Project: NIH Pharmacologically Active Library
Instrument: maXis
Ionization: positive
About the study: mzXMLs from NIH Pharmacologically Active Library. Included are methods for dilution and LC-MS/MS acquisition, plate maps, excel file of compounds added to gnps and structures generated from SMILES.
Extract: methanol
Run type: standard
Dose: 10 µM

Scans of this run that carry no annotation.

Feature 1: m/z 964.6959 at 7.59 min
Minor, 0-5%: 172.993 195.948 234.065 298.162 301.146 301.221 303.182 304.251. Intermediate, 5-30%: 300.176 304.304 685.442 686.424. Dominant, 30-100%: 302.248 303.251.

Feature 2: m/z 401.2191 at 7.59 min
Dominant, 30-100%: 121.099 208.048 219.056 234.059 244.169 262.051 278.089 323.058 323.724 325.145 352.682 354.180 359.172 398.310.

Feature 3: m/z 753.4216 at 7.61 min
Intermediate, 5-30%: 94.064 401.235 423.261 520.022 629.134 647.428 648.442 687.431 691.386 749.567 750.521 751.488. Dominant, 30-100%: 685.432 686.436.

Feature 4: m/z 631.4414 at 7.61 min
Intermediate, 5-30%: 121.101 131.071 137.015 183.170 222.083 266.128 285.011 301.059 341.030 562.139 581.398 629.069 629.124. Dominant, 30-100%: 631.436.

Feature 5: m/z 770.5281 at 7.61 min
Intermediate, 5-30%: 82.033 93.057 106.064 109.077 111.055 214.132 219.188 295.152 551.341 637.368 685.440 687.420 731.408. Dominant, 30-100%: 108.082.

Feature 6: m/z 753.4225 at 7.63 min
Intermediate, 5-30%: 56.063 94.066 349.275 442.438 475.214 520.257 620.195 687.434 691.911 692.901 693.431 751.524. Dominant, 30-100%: 685.435 686.439.

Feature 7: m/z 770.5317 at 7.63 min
Intermediate, 5-30%: 70.017 96.117 107.077 117.096 249.088 419.991 495.297 584.781. Dominant, 30-100%: 108.080 109.078 110.075 440.208 685.438 686.426.

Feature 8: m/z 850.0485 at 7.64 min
Intermediate, 5-30%: 469.672. Dominant, 30-100%: 184.135 185.114 186.092 186.112 186.122 188.143 189.144 675.996 685.437 686.428 686.447 686.457 807.998.

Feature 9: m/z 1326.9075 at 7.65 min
Minor, 0-5%: 383.142 497.268. Intermediate, 5-30%: 439.203 496.267 553.331 609.398 665.461. Dominant, 30-100%: 495.265 551.327 552.331 607.389 608.392 663.452 664.456.

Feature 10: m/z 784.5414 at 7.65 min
Minor, 0-5%: 121.915 440.201 608.387 663.485 686.470. Intermediate, 5-30%: 107.069 123.096 124.086 439.207 495.261 551.307 551.338 607.386. Dominant, 30-100%: 122.098.

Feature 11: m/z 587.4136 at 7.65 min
Intermediate, 5-30%: 205.960 251.044 349.164 388.265 413.134 418.060 439.318 547.200 583.843 583.891 585.497. Dominant, 30-100%: 519.263 520.265 587.411.

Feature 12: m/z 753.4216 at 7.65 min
Intermediate, 5-30%: 95.074 251.058 683.314 685.511 687.428 691.406 691.905 692.405 692.883 731.477 751.477. Dominant, 30-100%: 94.066 685.431 686.453.

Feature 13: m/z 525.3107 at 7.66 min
Dominant, 30-100%: 95.084 118.086 119.088 121.107 122.097 177.151 198.127 230.162 275.121 363.299 429.256 508.459 511.497 525.306.

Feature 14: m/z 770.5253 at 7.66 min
Intermediate, 5-30%: 107.970 212.089 220.179 373.117 439.208 495.264 496.250 688.411 731.386 768.026. Dominant, 30-100%: 108.082 109.078 685.436 686.451.

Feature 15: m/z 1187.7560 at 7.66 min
Intermediate, 5-30%: 275.113 481.276 520.261 523.376 524.382 526.316 527.311 545.330 663.456 691.422 862.058. Dominant, 30-100%: 525.310 685.431 686.433.

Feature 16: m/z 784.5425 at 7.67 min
Minor, 0-5%: 383.151 497.270 552.337 608.402 676.464 686.440. Intermediate, 5-30%: 107.071 123.096 124.088 439.197 495.269 551.333 607.384. Dominant, 30-100%: 122.097.

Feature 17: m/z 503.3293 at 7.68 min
Dominant, 30-100%: 135.121 223.122 241.798 303.180 329.193 333.853 335.151 346.228 393.234 456.464 459.313 500.457 501.277 501.376.

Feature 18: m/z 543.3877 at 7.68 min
Intermediate, 5-30%: 95.086 121.099 132.091 135.119 145.104 161.133 202.100 203.929 215.188 257.223 498.376 499.296 541.426. Dominant, 30-100%: 543.385.

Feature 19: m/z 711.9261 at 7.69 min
Dominant, 30-100%: 117.096 166.103 209.008 353.660 423.172 568.219 591.352 592.197 647.428 648.422 663.313 687.466 689.504 693.932.

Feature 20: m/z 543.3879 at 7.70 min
Intermediate, 5-30%: 134.864 178.170 219.177 337.277 379.329 379.821 422.475 426.243 483.358 487.251 513.340 541.471 541.540. Dominant, 30-100%: 543.383.

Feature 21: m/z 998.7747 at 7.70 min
Intermediate, 5-30%: 332.230 335.221 608.389 664.454 665.457 685.425. Dominant, 30-100%: 332.328 439.207 495.264 496.266 551.323 552.329 607.390 663.460.

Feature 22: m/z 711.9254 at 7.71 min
Dominant, 30-100%: 327.077 380.275 481.998 554.192 606.390 641.359 647.260 647.427 648.430 656.391 667.297 687.462 690.309 691.944.

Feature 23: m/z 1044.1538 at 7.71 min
Intermediate, 5-30%: 385.297 648.418 663.457 693.907 704.341 720.379. Dominant, 30-100%: 383.276 647.417 685.439 691.411 691.915 692.417 692.910 693.414.

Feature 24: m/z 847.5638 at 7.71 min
Intermediate, 5-30%: 184.181 188.108 189.114 189.139 305.698 328.977 551.330 607.370 608.279. Dominant, 30-100%: 185.115 186.127 685.434 686.434 808.014.

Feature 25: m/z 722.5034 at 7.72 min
Minor, 0-5%: 383.139 496.267 552.331 608.390. Intermediate, 5-30%: 439.203 495.268 551.325 607.391 686.436. Dominant, 30-100%: 685.436.

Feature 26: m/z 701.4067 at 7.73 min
Dominant, 30-100%: 147.115 227.201 282.158 284.111 285.014 359.066 468.095 495.257 645.347 645.387 648.430 698.469 699.495 701.408.

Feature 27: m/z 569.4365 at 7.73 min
Intermediate, 5-30%: 61.968 103.025 142.078 222.101 236.114 251.144 349.247 513.358. Dominant, 30-100%: 157.100 219.176 307.204 363.270 364.274 569.432.

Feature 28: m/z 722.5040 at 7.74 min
Minor, 0-5%: 383.140 496.266 552.327 607.391 608.388 663.446. Intermediate, 5-30%: 439.203 495.265 551.329 686.438. Dominant, 30-100%: 685.433.

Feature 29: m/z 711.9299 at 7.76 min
Dominant, 30-100%: 355.189 380.244 408.467 591.369 603.732 648.281 653.772 662.498 687.472 689.864 690.889 691.404 692.915 708.961.

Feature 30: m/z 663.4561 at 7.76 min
Minor, 0-5%: 251.047 307.109. Intermediate, 5-30%: 327.079 384.144 440.206 496.269 497.270 552.332 607.390 608.393. Dominant, 30-100%: 383.142 439.203 495.267 551.329.

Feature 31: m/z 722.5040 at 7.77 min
Minor, 0-5%: 440.207 496.265 497.271 552.330 608.397 663.446. Intermediate, 5-30%: 383.142 439.203 495.266 551.329 607.387 686.438. Dominant, 30-100%: 685.435.

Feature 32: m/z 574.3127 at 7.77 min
Dominant, 30-100%: 116.017 147.116 203.104 235.056 237.065 242.987 305.078 347.169 361.137 389.127 403.244 445.192 537.325 543.266.

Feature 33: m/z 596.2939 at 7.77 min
Intermediate, 5-30%: 243.117 254.317 255.086 258.185 283.159 305.997 368.370 498.291 528.535 587.924 592.871 594.306. Dominant, 30-100%: 497.284 596.293.

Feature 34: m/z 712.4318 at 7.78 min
Dominant, 30-100%: 117.089 382.199 430.329 497.306 591.326 608.382 628.910 647.420 648.419 682.987 690.408 691.910 708.483 709.463.

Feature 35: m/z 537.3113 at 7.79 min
Minor, 0-5%: 209.011 249.264 275.908 282.276 293.081 293.858 324.140 348.373 377.274 390.194 441.240. Intermediate, 5-30%: 317.247 329.088. Dominant, 30-100%: 537.309.

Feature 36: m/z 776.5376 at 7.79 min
Intermediate, 5-30%: 108.085 109.076 383.138 384.149 440.206 552.332 608.386 664.439. Dominant, 30-100%: 114.093 439.207 495.264 496.264 551.327 607.389.

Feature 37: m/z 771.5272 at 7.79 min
Intermediate, 5-30%: 106.064 109.078 169.143 184.009 495.264 551.327 607.384 663.448 687.429 728.390 769.511. Dominant, 30-100%: 108.081 439.200 685.427.

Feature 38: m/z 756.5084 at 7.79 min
Intermediate, 5-30%: 71.004 79.103 188.089 197.962 383.137 420.090 549.438 607.399 648.425 720.373. Dominant, 30-100%: 94.066 326.261 685.434 686.432.

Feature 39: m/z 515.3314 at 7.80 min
Intermediate, 5-30%: 179.020 217.204 226.120 251.814 273.066 349.149. Dominant, 30-100%: 197.035 251.051 291.076 347.137 348.154 403.203 404.212 457.215.

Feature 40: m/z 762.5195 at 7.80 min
Intermediate, 5-30%: 100.083 296.124 383.144 390.272 497.271 722.961. Dominant, 30-100%: 102.094 439.205 495.263 496.262 551.327 607.385 685.442 709.351.

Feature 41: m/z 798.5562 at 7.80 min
Intermediate, 5-30%: 66.956 106.068 108.076 110.030 133.079 134.098 136.074 399.034 495.245 749.557 794.534 795.536. Dominant, 30-100%: 136.113 137.107.

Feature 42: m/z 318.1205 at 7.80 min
Intermediate, 5-30%: 182.825. Dominant, 30-100%: 105.069 107.047 119.085 123.078 154.020 225.085 238.116 260.059 261.051 261.082 262.049 316.119 316.261.

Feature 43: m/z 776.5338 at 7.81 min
Intermediate, 5-30%: 109.078 114.092 384.151 440.210 664.457. Dominant, 30-100%: 383.140 439.202 495.264 496.270 551.328 552.327 607.386 608.391 663.445.

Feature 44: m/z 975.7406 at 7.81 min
Intermediate, 5-30%: 310.133 311.193 314.269 315.226 315.252 495.273 551.326 658.453 659.444 685.437. Dominant, 30-100%: 309.132 316.262 317.271 975.741.

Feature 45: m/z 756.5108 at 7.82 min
Intermediate, 5-30%: 84.900 424.257 551.324 593.385 595.219 607.381 650.094 652.923 687.437 691.419 692.423. Dominant, 30-100%: 94.065 685.436 686.433.

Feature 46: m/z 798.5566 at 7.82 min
Intermediate, 5-30%: 57.078 80.994 133.077 134.117 136.023 416.719 467.312 495.263 551.332 795.365 795.514 795.575. Dominant, 30-100%: 136.113 137.111.

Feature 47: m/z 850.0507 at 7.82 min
Intermediate, 5-30%: 157.074 184.111 186.099 188.102 517.792 663.458 675.974 686.440 808.047. Dominant, 30-100%: 185.109 186.126 190.128 685.431 808.005.

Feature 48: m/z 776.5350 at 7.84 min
Intermediate, 5-30%: 109.080 367.213 383.143 664.421 664.460 685.432 773.099. Dominant, 30-100%: 439.200 495.266 551.334 552.337 607.383 663.450 693.983.

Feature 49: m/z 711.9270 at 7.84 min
Dominant, 30-100%: 218.753 244.178 250.148 495.260 531.330 537.140 647.419 648.280 648.437 663.334 664.318 672.964 687.462 688.476.

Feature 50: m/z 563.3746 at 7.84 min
Intermediate, 5-30%: 135.123 149.992 211.137 235.059 310.305 342.303 352.680 364.332 479.097 520.354 560.380 561.307 561.393. Dominant, 30-100%: 563.374.

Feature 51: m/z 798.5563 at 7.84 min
Intermediate, 5-30%: 113.061 133.078 138.099 383.126 495.265 551.328 607.390 651.764 663.445 685.422 686.438 755.464. Dominant, 30-100%: 136.113 137.112.

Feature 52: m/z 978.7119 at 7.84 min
Minor, 0-5%: 257.230 315.181 315.989 316.158 319.201 552.338 601.379 602.386 608.400 657.440. Intermediate, 5-30%: 317.267 975.741 976.743. Dominant, 30-100%: 316.263.

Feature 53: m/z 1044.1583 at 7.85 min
Intermediate, 5-30%: 381.303 551.319 664.320 664.453. Dominant, 30-100%: 647.418 648.432 691.413 691.910 692.415 692.919 693.412 704.347 1003.622 1005.621.

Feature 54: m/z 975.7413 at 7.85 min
Minor, 0-5%: 314.243 315.155 496.249. Intermediate, 5-30%: 309.128 312.322 317.263 495.265 551.327 657.441 663.450 685.442 713.522. Dominant, 30-100%: 316.263 975.736.

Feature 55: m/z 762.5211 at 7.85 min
Dominant, 30-100%: 102.128 148.070 184.073 383.133 439.200 441.214 462.266 495.270 496.274 497.280 551.326 607.374 608.389 685.448.

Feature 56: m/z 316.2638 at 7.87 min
Intermediate, 5-30%: 155.196 157.179 201.102 230.156 231.156 232.169 244.169 256.184 262.048 286.214 304.154. Dominant, 30-100%: 300.231 301.239 316.264.

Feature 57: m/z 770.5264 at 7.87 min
Intermediate, 5-30%: 49.897 62.941 109.078 110.080 194.988 204.134 495.266 495.315 551.328 584.372 663.453 685.441 686.452. Dominant, 30-100%: 108.081.

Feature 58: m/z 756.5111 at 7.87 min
Intermediate, 5-30%: 77.974 93.900 95.066 149.135 175.136 287.165 479.266 496.257 607.412 623.804 687.437. Dominant, 30-100%: 94.067 685.435 686.436.

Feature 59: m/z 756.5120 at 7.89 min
Intermediate, 5-30%: 96.856 130.939 383.149 484.198 606.639 647.419 691.917 692.909 693.405 694.419. Dominant, 30-100%: 94.066 685.436 686.437 687.432.

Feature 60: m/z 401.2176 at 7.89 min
Dominant, 30-100%: 88.937 125.089 167.996 189.168 222.023 224.020 226.254 260.033 262.047 264.036 325.143 344.671 352.673 353.678.

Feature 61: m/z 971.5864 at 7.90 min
Intermediate, 5-30%: 306.195 308.223 310.174 313.232 313.278 409.256 495.217 495.263 687.466 897.532 954.558. Dominant, 30-100%: 309.130 310.137 685.429.

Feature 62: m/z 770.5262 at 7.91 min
Intermediate, 5-30%: 66.910 108.111 180.976 271.106 383.168 438.292 495.264 496.275 551.332 607.403 727.384. Dominant, 30-100%: 108.081 109.079 685.428.

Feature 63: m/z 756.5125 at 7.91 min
Intermediate, 5-30%: 147.120 156.078 440.215 649.413 655.381 687.440 688.458 691.402 692.422 720.378 754.517. Dominant, 30-100%: 94.066 685.431 686.434.

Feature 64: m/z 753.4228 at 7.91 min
Intermediate, 5-30%: 94.068 215.065 226.952 282.141 467.906 494.120 495.268 607.817 647.414 687.442 692.408 750.548. Dominant, 30-100%: 685.433 686.436.

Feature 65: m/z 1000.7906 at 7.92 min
Intermediate, 5-30%: 340.347 609.385. Dominant, 30-100%: 257.269 338.344 340.298 439.199 495.262 496.266 551.329 607.383 608.396 663.448 664.458 685.437.

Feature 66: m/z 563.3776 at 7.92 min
Intermediate, 5-30%: 111.891 114.089 172.070 210.117 233.077 351.298 352.676 473.199 516.262 560.375 561.336 561.379 561.539. Dominant, 30-100%: 563.376.

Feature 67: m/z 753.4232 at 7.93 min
Intermediate, 5-30%: 94.067 97.040 419.257 535.298 607.385 662.455 687.422 691.412 692.399 703.443 750.480 751.504. Dominant, 30-100%: 685.435 686.440.

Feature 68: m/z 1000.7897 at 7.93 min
Intermediate, 5-30%: 341.271 496.265 552.329 608.395. Dominant, 30-100%: 256.264 338.344 339.341 439.207 495.260 551.325 607.390 663.447 664.452 686.425.

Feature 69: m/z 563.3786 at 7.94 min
Intermediate, 5-30%: 95.084 172.115 209.169 237.209 311.171 353.218 366.751 379.166 475.040 498.891 519.355 561.477. Dominant, 30-100%: 561.391 563.378.

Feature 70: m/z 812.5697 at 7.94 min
Intermediate, 5-30%: 98.013 100.913 147.092 148.111 149.109 151.132 177.117 243.165 499.394 551.343 648.419 669.308 685.436. Dominant, 30-100%: 150.128.

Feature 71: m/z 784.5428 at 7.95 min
Minor, 0-5%: 383.146 440.206 496.265 552.324 607.398 664.455. Intermediate, 5-30%: 107.075 123.096 124.090 125.089 439.201 495.265 551.325. Dominant, 30-100%: 122.098.

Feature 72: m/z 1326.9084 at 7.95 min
Intermediate, 5-30%: 439.202 485.166 497.259 552.333 552.609 553.331 665.446. Dominant, 30-100%: 495.264 496.266 551.327 607.392 608.392 663.452 664.450.

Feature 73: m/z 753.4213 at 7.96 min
Intermediate, 5-30%: 47.897 94.065 117.087 126.939 180.221 550.179 647.427 687.514 690.434 721.389 723.399 750.979. Dominant, 30-100%: 685.425 686.437.

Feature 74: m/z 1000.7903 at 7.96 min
Intermediate, 5-30%: 339.292 341.262 342.244 831.050. Dominant, 30-100%: 338.340 439.204 495.261 496.262 551.322 552.330 607.386 608.392 663.452 664.453.

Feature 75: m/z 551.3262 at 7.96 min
Dominant, 30-100%: 157.046 181.053 184.890 215.164 236.967 264.203 298.359 314.191 321.158 379.185 390.669 419.221 507.366 547.396.

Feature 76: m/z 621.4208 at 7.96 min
Dominant, 30-100%: 95.988 215.190 243.159 243.966 248.991 284.812 311.286 346.165 420.342 600.479 602.421 607.375 619.341 619.397.

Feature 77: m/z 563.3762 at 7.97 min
Intermediate, 5-30%: 121.028 138.907 155.971 158.963 211.122 341.206 455.211 470.207 497.373 532.142 560.366 561.361. Dominant, 30-100%: 561.397 563.378.

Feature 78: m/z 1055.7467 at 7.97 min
Intermediate, 5-30%: 394.300 687.440. Dominant, 30-100%: 393.298 685.435 686.438.

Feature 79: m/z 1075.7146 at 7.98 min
Minor, 0-5%: 301.141 688.444. Intermediate, 5-30%: 414.268 687.439. Dominant, 30-100%: 413.265 685.435 686.438.

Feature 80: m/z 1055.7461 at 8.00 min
Intermediate, 5-30%: 394.301 687.440. Dominant, 30-100%: 393.298 685.435 686.439.

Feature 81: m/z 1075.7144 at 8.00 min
Minor, 0-5%: 301.140. Intermediate, 5-30%: 414.268 687.440. Dominant, 30-100%: 413.267 685.434 686.437.

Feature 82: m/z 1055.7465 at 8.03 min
Intermediate, 5-30%: 298.210 387.884 389.260 389.329 390.214 394.301 394.340 395.169 396.203 397.292 687.447. Dominant, 30-100%: 393.295 685.435 686.441.

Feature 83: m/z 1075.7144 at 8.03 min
Intermediate, 5-30%: 107.966 381.989 411.163 411.308 412.317 413.330 414.269 532.261 685.193 687.440 841.883. Dominant, 30-100%: 413.266 685.433 686.435.

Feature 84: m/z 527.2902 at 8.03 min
Intermediate, 5-30%: 147.117 173.137 284.822 350.258 403.239 525.279. Dominant, 30-100%: 159.116 401.218 483.294 487.405 494.359 525.355 525.416 527.296.

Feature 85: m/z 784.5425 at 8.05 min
Intermediate, 5-30%: 82.886 107.073 123.095 124.088 330.278 439.203 481.280 495.272 551.330 607.382 663.446 665.450 781.539. Dominant, 30-100%: 122.098.

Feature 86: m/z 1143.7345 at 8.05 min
Minor, 0-5%: 688.443. Intermediate, 5-30%: 481.284 482.289 687.442. Dominant, 30-100%: 685.435 686.438.

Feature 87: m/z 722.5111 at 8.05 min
Minor, 0-5%: 327.076 383.138 552.331 607.378 608.374 720.503 720.976. Intermediate, 5-30%: 439.202 495.267 496.270 551.325 608.404 686.443. Dominant, 30-100%: 685.435.

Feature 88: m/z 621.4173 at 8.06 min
Intermediate, 5-30%: 162.132 164.144 164.162 208.123 311.281 347.174 397.120 482.280 484.295 509.389 553.893 618.452 619.404. Dominant, 30-100%: 621.420.

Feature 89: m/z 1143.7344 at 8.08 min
Minor, 0-5%: 483.291 663.450 664.449 688.443. Intermediate, 5-30%: 481.284 482.285 687.438. Dominant, 30-100%: 685.435 686.439.

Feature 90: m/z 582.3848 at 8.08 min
Minor, 0-5%: 57.043 110.994 121.853 122.981 348.178 467.258 481.299. Intermediate, 5-30%: 107.074 125.086 347.180 481.269. Dominant, 30-100%: 122.098 123.093 124.088.

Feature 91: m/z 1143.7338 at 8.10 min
Minor, 0-5%: 265.009 267.003 309.909 347.181 355.082 371.108 483.283 663.458 684.855. Intermediate, 5-30%: 482.280 687.448. Dominant, 30-100%: 481.283 685.432 686.439.
